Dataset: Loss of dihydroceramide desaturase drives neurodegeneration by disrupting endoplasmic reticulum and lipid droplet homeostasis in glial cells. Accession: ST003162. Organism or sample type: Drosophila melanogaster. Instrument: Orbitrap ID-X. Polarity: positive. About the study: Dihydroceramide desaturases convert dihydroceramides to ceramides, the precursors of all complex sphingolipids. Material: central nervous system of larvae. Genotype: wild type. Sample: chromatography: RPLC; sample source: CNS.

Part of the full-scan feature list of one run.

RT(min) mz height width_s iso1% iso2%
15.33 819.658 3.0e5 6 54 24
15.33 833.674 2.2e5 7 - -
15.33 733.606 7.3e4 6 - -
15.33 1109.316 6.2e4 4 - -
15.33 1487.084 6.1e4 4 - -
15.33 1124.292 5.4e4 4 105 -
15.33 883.610 5.3e4 6 - -
15.33 1110.821 4.7e4 5 - -
15.33 756.012 4.6e4 5 63 -
15.33 1468.112 4.3e4 5 - -
15.33 385.754 4.0e4 6 - -
15.34 840.516 1.5e5 8 44 -
15.34 750.587 1.2e5 5 66 -
15.34 744.046 9.8e4 6 - -
15.34 772.516 4.3e4 6 - -
15.34 852.508 3.9e4 6 - -
15.34 805.642 5.1e4 6 53 -
15.34 785.521 4.1e4 6 - -
15.34 890.510 3.9e4 9 - -
15.34 1106.462 3.9e4 6 - -
15.35 778.597 1.3e5 6 - -
15.35 859.530 9.2e4 9 - -
15.35 1109.818 5.7e4 4 91 -
15.35 1120.307 5.7e4 4 141 -
15.35 968.447 5.3e4 8 - -
15.35 861.491 5.1e4 4 65 -
15.35 1486.081 4.9e4 5 - -
15.35 1208.792 4.8e4 3 - -
15.35 1219.783 4.1e4 4 - -
15.36 770.509 3.2e5 6 49 -
15.36 702.507 2.5e5 6 64 -
15.36 822.523 2.1e5 6 - -
15.36 755.037 2.0e5 6 20 -
15.36 732.603 1.9e5 6 - -
15.36 708.577 1.9e5 6 46 -
15.36 834.677 1.2e5 6 - -
15.36 812.494 9.6e4 7 - -
15.36 882.606 9.2e4 8 - -
15.36 751.526 7.3e4 4 97 -
15.36 685.501 7.2e4 4 56 -
15.36 946.465 6.7e4 8 57 -
15.36 884.493 5.3e4 8 44 -
15.36 471.340 4.6e4 3 - -
15.36 864.499 4.4e4 6 122 -
15.36 855.487 4.3e4 7 - -
15.36 850.500 4.0e4 7 - -
15.36 1212.273 3.9e4 4 72 -
15.36 577.519 1.6e5 7 46 -
15.36 743.545 7.4e4 6 - -
15.36 853.508 7.3e4 5 60 -
15.36 732.624 6.2e4 5 - -
15.36 833.496 6.1e4 7 52 -
15.36 1163.298 4.1e4 5 - -
15.36 814.492 3.9e4 6 60 -
15.37 952.481 1.9e5 9 56 14
15.37 750.624 5.1e4 6 - -
15.37 1128.444 3.8e4 9 - -
15.38 974.463 7.9e4 7 58 -
15.38 909.520 4.3e4 8 - -
15.41 1238.842 6.2e4 5 94 37
15.41 1084.796 4.0e4 2 76 -
15.42 1393.073 1.3e5 5 80 41
15.42 1415.055 4.7e4 5 110 -
15.43 646.544 1.8e5 5 42 8
15.43 589.461 1.3e5 6 27 -
15.43 762.648 1.2e5 6 49 -
15.43 762.470 4.4e4 7 - -
15.43 838.495 4.1e4 6 - -
15.43 884.682 4.1e4 5 - -
15.44 732.592 1.4e5 3 - -
15.44 567.405 8.2e4 5 - -
15.44 875.440 5.0e4 6 - -
15.44 790.469 8.7e4 6 - -
15.45 767.462 6.3e4 5 51 -
15.46 1322.047 3.1e5 5 83 34
15.46 859.473 2.2e5 6 46 -
15.46 748.633 1.6e5 6 43 12
15.46 643.517 1.4e5 5 41 -
15.46 603.477 1.3e5 5 33 -
15.46 745.480 1.2e5 5 42 -
15.46 1344.029 1.2e5 4 84 28
15.46 837.492 1.2e5 6 - -
15.46 903.437 9.4e4 5 36 -
15.46 699.484 9.2e4 6 - -
15.46 773.479 5.6e4 5 36 -
15.46 897.421 4.4e4 5 - -
15.46 881.455 1.2e5 6 40 -
15.46 1366.011 5.5e4 5 77 32
15.47 706.495 1.9e5 6 20 -
15.47 784.452 4.8e4 7 - -
15.48 502.498 4.2e4 7 - -
15.48 553.390 1.1e5 7 - -
15.49 575.445 8.9e4 3 - -
15.49 673.528 4.9e4 5 - -
15.50 837.620 1.1e5 5 60 29
15.50 686.473 5.9e4 6 - -
15.50 864.567 5.1e4 5 31 -
15.50 1441.071 5.0e4 5 85 -
15.51 1419.089 1.4e5 4 101 39
15.51 603.535 1.3e5 5 40 -
15.51 1490.114 1.1e5 4 96 48
15.51 1423.049 4.4e4 6 86 38
15.51 882.597 8.1e4 6 22 -
15.51 729.022 4.3e4 2 - -
15.52 885.546 1.0e5 6 46 -
15.53 610.504 1.4e5 5 45 -
15.53 814.640 1.3e5 5 55 16
15.53 638.535 1.1e5 5 49 -
15.53 847.569 7.2e4 5 43 -
15.53 1237.830 5.4e4 4 - -
15.53 768.045 4.9e4 2 - -
15.53 680.582 4.7e4 5 - -
15.53 399.264 4.1e4 2 - -
15.54 626.216 1.9e5 5 40 32
15.54 765.537 4.5e4 9 - -
15.54 807.586 1.3e5 8 - -
15.54 807.495 3.9e4 8 - -
15.54 982.455 3.8e4 6 - -
15.56 728.522 2.3e5 8 51 -
15.56 1236.827 5.6e4 6 - -
15.56 616.493 4.6e4 6 46 -
15.56 878.525 4.3e4 10 - -
15.56 716.522 4.1e4 5 - -
15.56 576.450 3.9e4 4 - -
15.56 877.262 3.1e5 5 59 51
15.56 784.510 3.0e5 8 47 -
15.56 806.492 1.0e5 9 - -
15.56 891.277 1.0e5 5 74 63
15.56 950.506 4.2e4 10 - -
15.57 960.473 5.4e4 8 39 36
15.57 980.503 4.1e4 11 - -
15.59 787.065 4.8e4 7 98 -
15.60 720.554 7.8e4 11 48 -
15.60 935.536 5.7e4 10 - -
15.60 771.064 4.7e4 4 - -
15.60 876.514 4.3e4 2 108 -
15.61 978.496 2.2e5 10 43 -
15.61 1000.479 1.3e5 7 42 -
15.61 859.511 8.3e4 10 - -
15.61 881.502 5.2e4 6 - -
15.61 867.535 5.0e4 9 86 -
15.61 891.517 5.0e4 3 - -
15.61 760.615 4.5e4 3 - -
15.61 849.632 4.1e4 9 - -
15.61 522.597 2.0e5 13 42 -
15.61 849.542 1.4e5 7 - -
15.62 777.542 1.2e5 4 84 -
15.62 972.481 9.6e4 5 55 -
15.62 1149.344 8.6e4 3 - -
15.62 1202.320 6.4e4 4 - -
15.62 888.009 6.3e4 5 - -
15.62 901.512 4.5e4 5 - -
15.63 866.532 2.0e5 9 - -
15.63 934.533 1.4e5 5 - -
15.63 759.531 1.3e5 3 - -
15.63 838.509 1.2e5 9 - -
15.63 994.463 8.5e4 5 36 -
15.63 888.604 8.4e4 4 38 -
15.63 843.525 8.1e4 10 - -
15.63 880.025 8.1e4 4 95 -
15.63 798.529 7.7e4 5 - -
15.63 927.499 6.6e4 2 - -
15.63 887.552 6.4e4 5 - -
15.63 1258.806 5.4e4 3 - -
15.63 916.526 5.3e4 4 - -
15.63 1247.313 5.2e4 4 84 -
15.63 866.026 4.6e4 4 - -
15.63 1176.442 4.4e4 6 - -
15.63 1269.799 4.0e4 3 - -
15.63 900.503 3.9e4 6 - -
15.63 848.538 2.4e5 10 - -
15.63 1159.331 8.0e4 4 152 -
15.63 890.515 7.5e4 4 - -
15.63 575.445 6.8e4 3 - -
15.63 923.486 4.4e4 5 - -
15.64 908.622 2.5e5 6 - -
15.64 769.559 1.5e5 5 108 -
15.64 1148.339 7.6e4 4 156 -
15.64 950.668 5.5e4 4 - -
15.64 831.658 4.9e4 8 - -
15.64 812.037 4.9e4 8 - -
15.64 758.621 2.5e5 8 43 -
15.64 781.052 2.4e5 5 27 -
15.64 818.628 1.6e5 7 - -
15.64 879.524 1.1e5 3 - -
15.64 758.644 8.5e4 9 - -
15.64 910.509 7.7e4 7 - -
15.64 907.527 7.4e4 5 49 -
15.64 398.762 6.7e4 7 - -
15.64 958.521 6.3e4 13 - -
15.64 887.507 5.7e4 9 - -
15.64 869.034 4.8e4 3 - -
15.64 1247.814 4.6e4 4 - -
15.64 1149.846 4.4e4 3 - -
15.64 531.351 4.3e4 4 - -
15.64 820.031 4.3e4 1 - -
15.64 1156.322 4.1e4 4 90 -
15.64 850.545 4.1e4 5 - -
15.64 876.514 4.0e4 1 - -
15.64 844.529 3.8e4 4 - -
15.64 860.516 3.8e4 9 - -
15.65 796.525 3.1e5 12 54 -
15.65 885.546 3.0e5 5 51 -
15.65 758.528 2.9e5 10 - -
15.65 842.521 1.6e5 11 - -
15.65 730.538 7.9e4 11 - -
15.65 763.585 4.3e4 3 - -
15.65 778.545 4.1e4 6 - -
15.65 1061.509 4.0e4 3 - -
15.66 909.625 1.2e5 7 33 -
15.66 1185.809 5.5e4 3 - -
15.66 809.589 4.7e4 6 - -
15.67 1034.797 7.8e4 7 - -
15.68 762.581 2.8e5 8 - -
15.68 706.561 2.8e5 4 - -
15.68 882.597 2.3e5 6 33 -
15.68 875.648 1.5e5 6 - -
15.68 986.489 1.1e5 10 44 -
15.68 1035.800 8.3e4 5 - -
15.68 847.680 7.9e4 7 - -
15.68 792.528 6.7e4 4 - -
15.68 876.532 6.5e4 3 - -
15.68 1472.057 4.3e4 6 - -
15.68 906.606 4.2e4 5 - -
15.68 656.401 4.0e4 13 - -
15.68 810.557 3.9e4 10 - -
15.68 832.507 2.2e5 14 50 16
15.68 812.532 1.5e5 7 - -
15.68 964.507 1.0e5 7 - -
15.68 517.902 9.4e4 6 73 -
15.68 734.593 7.8e4 5 62 -
15.69 851.635 1.1e5 6 54 -
15.69 827.495 7.4e4 6 - -
15.69 808.585 6.8e4 5 - -
15.69 1162.769 4.2e4 3 - -
15.69 707.565 1.3e5 4 - -
15.69 889.663 1.2e5 6 61 19
15.69 1008.471 5.5e4 7 - -
15.69 854.489 3.9e4 8 - -
15.69 744.013 3.8e4 6 - -
15.70 876.651 6.5e4 6 - -
15.71 834.604 2.3e5 7 29 -
15.71 1216.770 1.2e5 5 - -
15.71 826.492 1.1e5 9 - -
15.71 1294.906 6.9e4 5 92 -
15.71 1151.779 6.1e4 4 - -
15.71 965.511 4.9e4 6 - -
15.71 792.630 1.3e5 7 - -
15.71 840.655 9.2e4 5 53 -
15.71 1471.052 7.0e4 6 - -
15.71 1481.051 6.5e4 5 - -
15.73 735.564 2.3e5 7 45 9
15.73 1470.048 7.1e4 6 - -
15.74 791.627 3.1e5 6 - -
15.74 1401.987 1.9e5 5 82 32
15.74 1215.767 1.8e5 4 - -
15.74 866.470 1.7e5 6 - -
15.74 756.554 1.7e5 21 - -
15.74 1280.890 1.7e5 5 76 38
15.74 1231.742 1.4e5 4 49 26
15.74 577.519 1.3e5 6 49 -
15.74 774.459 1.0e5 7 - -
15.74 728.462 8.9e4 7 53 -
15.74 819.448 7.6e4 7 - -
15.74 749.533 6.9e4 4 - -
15.74 848.474 5.7e4 5 - -
15.74 1266.874 5.7e4 4 80 -
15.74 1423.969 5.2e4 6 90 -
15.74 1217.774 4.9e4 5 58 -
15.74 1489.532 4.6e4 3 - -
15.74 768.565 4.5e4 5 - -
15.74 758.482 4.4e4 5 - -
15.74 333.335 4.0e4 7 - -
15.74 777.611 3.0e5 7 51 15
15.74 637.523 2.6e5 6 - -
15.74 794.590 6.6e4 5 60 -
15.74 796.441 6.5e4 7 - -
15.75 641.475 7.2e4 5 - -
15.75 771.514 4.6e4 7 61 -
15.76 766.559 2.6e5 6 51 -
15.76 706.598 1.9e5 5 38 13
15.76 638.526 7.9e4 6 - -
15.76 932.416 6.2e4 5 - -
15.76 793.633 4.8e4 6 - -
15.76 691.474 4.3e4 2 - -
15.76 797.466 4.0e4 4 - -
15.77 910.434 1.2e5 5 36 -
15.77 867.474 7.6e4 6 - -
15.77 775.462 5.2e4 8 - -
15.77 904.419 4.5e4 3 - -
15.77 820.451 4.3e4 4 - -
15.77 813.430 4.1e4 5 - -
15.78 888.452 1.7e5 8 47 -
15.78 720.614 6.7e4 6 - -
15.78 783.573 5.1e4 11 - -
15.78 791.449 4.6e4 8 41 -
15.78 750.446 4.0e4 6 - -
15.78 720.554 7.9e4 7 60 -
15.78 802.457 4.8e4 8 41 -
15.79 1474.083 1.9e5 5 101 49
15.79 748.576 4.5e4 10 - -
15.79 784.619 2.2e5 3 - -
15.79 1496.065 8.0e4 3 - -
15.81 722.554 1.6e5 6 45 -
15.81 893.549 5.7e4 7 - -
15.81 1477.093 4.2e4 4 - -
15.81 728.522 1.7e5 6 45 -
15.81 745.630 5.9e4 6 67 -
15.81 984.538 4.6e4 5 - -
15.81 1497.068 4.5e4 5 54 -
15.82 770.614 2.7e5 5 48 15
15.82 795.576 7.8e4 4 105 -
15.82 869.541 6.2e4 6 - -
15.82 598.596 5.0e4 5 - -
15.82 802.560 5.0e4 8 - -
15.82 682.562 4.9e4 6 - -
15.82 914.621 4.4e4 6 - -
15.82 936.525 4.2e4 8 61 -
15.83 784.639 1.2e5 8 - -
15.83 242.917 5.4e4 14 - -
15.84 871.690 2.3e5 7 60 17
15.84 807.068 1.3e5 4 22 -
15.84 611.608 5.5e4 6 50 -
15.84 904.537 3.9e4 5 - -
15.84 532.470 2.0e5 6 42 -
15.84 874.554 1.7e5 5 54 -
15.84 785.622 1.5e5 3 - -
15.84 864.525 1.1e5 5 - -
15.84 960.548 7.8e4 5 41 -
15.84 1026.494 5.3e4 7 - -
15.84 803.560 5.1e4 5 99 -
15.84 998.497 5.0e4 5 64 -
15.84 885.528 4.5e4 5 59 -
15.84 905.541 4.5e4 6 105 -
15.85 891.544 3.1e5 6 50 -
15.85 982.531 2.7e5 6 53 -
15.85 822.541 2.2e5 7 45 21
15.85 868.537 1.1e5 5 - -
15.85 597.593 8.5e4 6 - -
15.85 785.643 4.9e4 6 - -
15.85 411.770 4.8e4 5 - -
15.86 885.705 2.1e5 6 61 17
15.86 1004.512 1.5e5 5 38 20
15.86 554.526 1.1e5 7 - -
15.86 749.545 4.6e4 2 - -
15.86 942.542 4.4e4 5 - -
15.86 568.541 5.1e4 9 - -
15.89 784.627 2.2e5 2 - -
15.89 716.552 9.8e4 4 - -
15.90 716.559 1.5e5 7 - -
15.92 714.507 6.4e4 8 - -
15.93 744.554 3.9e4 14 - -
15.94 685.525 4.2e4 6 - -
15.94 980.413 4.0e4 7 - -
15.95 952.415 5.2e4 8 - -
15.95 220.935 9.0e4 14 - -
15.95 958.431 8.9e4 7 52 -
15.95 823.482 7.7e4 15 - -
15.95 937.453 7.3e4 8 40 -
15.97 974.398 3.8e4 6 41 -
15.98 1498.984 5.5e4 11 - -
15.98 594.509 9.3e4 4 - -
15.98 776.460 5.8e4 15 - -
15.98 1214.707 4.3e4 1 - -
15.98 1206.224 4.2e4 5 76 -
15.98 567.481 4.1e4 6 - -
15.98 890.444 3.9e4 14 - -
15.99 822.456 1.2e5 14 53 -
16.00 794.554 7.1e4 4 - -
16.00 1196.236 5.5e4 3 73 -
16.00 914.468 2.8e5 15 42 -
16.00 796.629 1.9e5 5 49 20
16.00 532.411 1.4e5 2 - -
16.00 1475.999 1.4e5 9 101 -
16.00 730.537 1.1e5 6 - -
16.00 782.569 9.2e4 8 - -
16.00 774.575 8.0e4 7 - -
16.00 768.551 7.3e4 7 43 -
16.00 1184.242 6.0e4 3 105 -
16.00 722.507 5.4e4 9 53 -
16.00 496.421 4.9e4 2 - -
16.00 894.492 4.8e4 8 - -
16.00 1462.082 4.3e4 5 135 -
16.01 800.474 1.9e5 13 55 -
16.01 720.534 1.6e5 6 - -
16.01 566.478 1.4e5 5 - -
16.01 1020.781 1.1e5 6 71 -
16.01 1455.521 1.1e5 5 - -
16.01 1093.252 1.1e5 4 109 -
16.01 510.895 9.9e4 6 - -
16.01 1465.509 9.4e4 5 - -
16.01 1463.004 9.3e4 4 - -
16.01 1115.736 4.6e4 5 - -
16.01 595.513 4.6e4 4 - -
16.01 736.499 4.4e4 6 - -
16.01 775.596 3.9e4 6 - -
16.01 784.496 3.9e4 9 - -
16.01 1474.082 7.5e4 5 - -
16.01 1451.009 3.8e4 5 157 -
16.02 1416.041 7.7e4 5 78 63
